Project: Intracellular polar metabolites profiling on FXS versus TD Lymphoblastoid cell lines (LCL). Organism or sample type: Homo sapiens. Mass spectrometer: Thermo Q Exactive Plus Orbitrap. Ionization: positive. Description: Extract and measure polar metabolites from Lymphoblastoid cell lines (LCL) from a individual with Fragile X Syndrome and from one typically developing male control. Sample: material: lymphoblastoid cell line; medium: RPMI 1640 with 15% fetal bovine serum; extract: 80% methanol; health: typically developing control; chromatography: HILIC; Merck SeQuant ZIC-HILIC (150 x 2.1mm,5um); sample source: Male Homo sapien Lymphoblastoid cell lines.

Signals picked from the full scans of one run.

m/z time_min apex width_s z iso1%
265.112 10.00 6.0e5 33 - -
291.130 10.02 5.5e5 12 1 11
123.055 10.19 1.8e6 97 - -
171.149 10.24 3.4e6 222 - -
88.076 10.24 2.5e6 94 - -
116.071 10.26 7.5e5 13 - -
242.642 10.43 6.5e5 16 2 24
621.444 10.51 4.4e5 22 - -
710.077 10.53 1.4e6 20 - -
710.363 10.53 6.7e5 22 - -
709.791 10.55 1.1e6 22 1 11
828.088 10.55 8.9e5 19 - -
827.921 10.55 6.1e5 22 3 137
710.220 10.58 1.1e6 22 - -
621.318 10.58 4.1e5 19 - -
709.934 10.60 1.6e6 22 1 4
828.422 10.60 5.3e5 20 - -
709.647 10.60 5.0e5 22 1 45
710.507 10.60 3.9e5 19 - -
203.150 10.63 1.1e6 19 - -
613.159 10.77 2.6e6 12 1 26
307.083 10.77 4.6e5 10 2 26
502.002 10.80 1.1e6 16 1 11
484.976 10.80 1.1e6 16 1 11
547.972 10.80 3.8e5 15 1 26
72.081 10.82 4.0e5 76 - -
104.107 10.90 5.0e6 17 - -
100.112 10.92 1.4e6 38 - -
88.076 10.99 2.5e6 41 - -
100.112 10.99 1.5e6 6 - -
87.092 10.99 5.1e5 51 - -
483.992 11.11 7.7e5 16 1 11
104.071 11.16 4.6e5 20 1 6
104.107 11.21 4.8e6 20 - -
96.045 11.33 4.1e5 39 1 6
74.097 11.36 3.6e6 10 - -
123.056 11.36 1.9e6 31 - -
189.160 11.36 8.5e5 18 1 10
114.092 11.36 4.0e5 47 - -
87.092 11.38 5.2e5 20 - -
